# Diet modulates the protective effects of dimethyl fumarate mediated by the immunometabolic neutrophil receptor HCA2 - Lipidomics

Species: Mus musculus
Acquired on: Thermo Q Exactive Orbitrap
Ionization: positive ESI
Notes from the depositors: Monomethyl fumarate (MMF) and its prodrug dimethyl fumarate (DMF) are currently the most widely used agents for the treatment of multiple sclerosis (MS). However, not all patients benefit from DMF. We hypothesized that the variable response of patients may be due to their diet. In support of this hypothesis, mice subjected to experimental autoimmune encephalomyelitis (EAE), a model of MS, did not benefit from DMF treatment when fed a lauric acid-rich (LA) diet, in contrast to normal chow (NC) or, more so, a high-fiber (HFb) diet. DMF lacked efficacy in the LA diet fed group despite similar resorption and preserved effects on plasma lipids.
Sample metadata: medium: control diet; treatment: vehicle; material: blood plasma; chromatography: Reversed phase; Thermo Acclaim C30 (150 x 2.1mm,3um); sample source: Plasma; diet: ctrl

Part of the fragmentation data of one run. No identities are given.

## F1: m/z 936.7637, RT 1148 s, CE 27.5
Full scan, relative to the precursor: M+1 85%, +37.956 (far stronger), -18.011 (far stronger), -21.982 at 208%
**intense, above 20% of base peak** 95.0858 / 339.2896 / 81.0702 / 91.9543 / 625.5224 / 91.9484 / 121.1016 / 133.1019 / 83.0858 / 131.0862

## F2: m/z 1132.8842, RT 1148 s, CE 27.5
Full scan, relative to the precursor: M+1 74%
**intense, above 20% of base peak** 184.0739
**moderate, 5-20%** 91.9491 / 86.0967 / 91.9552
**faint, below 5%** 506.3417 / 124.9998 / 295.9396 / 386.9555 / 848.6731 / 289.2625

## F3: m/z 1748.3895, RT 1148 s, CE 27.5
**intense, above 20% of base peak** 923.7155 / 924.7177 / 847.6828 / 1430.7452 / 1680.6731 / 1180.4978 / 594.0248 / 347.8135 / 301.3752
**moderate, 5-20%** 170.3287

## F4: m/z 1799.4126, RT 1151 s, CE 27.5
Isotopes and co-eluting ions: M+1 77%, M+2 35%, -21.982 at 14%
**intense, above 20% of base peak** 973.7291 / 974.7310 / 847.6821 / 897.7063 / 923.7198 / 669.4878 / 645.4894
**moderate, 5-20%** 848.6862 / 924.7186 / 643.4738

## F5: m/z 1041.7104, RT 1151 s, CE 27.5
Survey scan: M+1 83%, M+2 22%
**intense, above 20% of base peak** 973.7311 / 645.4894 / 91.9485 / 91.9544
**moderate, 5-20%** 669.4892 / 143.9675 / 353.0083 / 491.9623 / 249.2651 / 97.9052

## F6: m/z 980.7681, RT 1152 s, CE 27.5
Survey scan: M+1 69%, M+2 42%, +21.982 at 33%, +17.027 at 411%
**intense, above 20% of base peak** 91.9493 / 95.0858 / 91.9547 / 91.0541 / 635.5109 / 779.8108 / 93.0704 / 728.7411 / 585.2526 / 712.7828

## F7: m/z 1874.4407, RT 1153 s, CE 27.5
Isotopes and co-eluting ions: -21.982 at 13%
**intense, above 20% of base peak** 973.7269 / 923.7134 / 974.7325 / 645.4824 / 924.7263 / 669.4930
**moderate, 5-20%** 693.4875 / 643.4761 / 670.4920 / 973.9141

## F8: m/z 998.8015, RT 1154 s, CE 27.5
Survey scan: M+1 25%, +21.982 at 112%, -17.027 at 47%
**intense, above 20% of base peak** 91.9501 / 522.4882 / 185.0348 / 199.2452 / 185.1332 / 267.2683 / 224.1537
**moderate, 5-20%** 69.8881 / 92.0379

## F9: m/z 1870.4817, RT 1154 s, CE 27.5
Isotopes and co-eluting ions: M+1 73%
**intense, above 20% of base peak** 1158.5231 / 1536.3668 / 915.5063 / 233.2656 / 228.5301 / 175.4478 / 171.1159 / 216.7535 / 226.5573

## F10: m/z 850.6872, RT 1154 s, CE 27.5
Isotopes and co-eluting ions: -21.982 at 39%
**intense, above 20% of base peak** 91.9509 / 850.6860 / 132.0180 / 293.9323 / 104.9940 / 71.0863
**moderate, 5-20%** 68.0440

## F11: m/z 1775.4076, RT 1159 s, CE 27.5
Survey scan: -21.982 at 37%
**intense, above 20% of base peak** 897.6988 / 899.7144 / 923.7130 / 898.7021 / 599.4985 / 924.7217 / 873.6998 / 597.4861 / 598.4916 / 900.7162

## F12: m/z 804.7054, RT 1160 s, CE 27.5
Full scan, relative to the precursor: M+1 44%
**intense, above 20% of base peak** 91.9507 / 95.0863 / 507.4427 / 81.0705 / 67.0547 / 547.4744 / 529.0728 / 109.1019 / 184.0751 / 505.4265
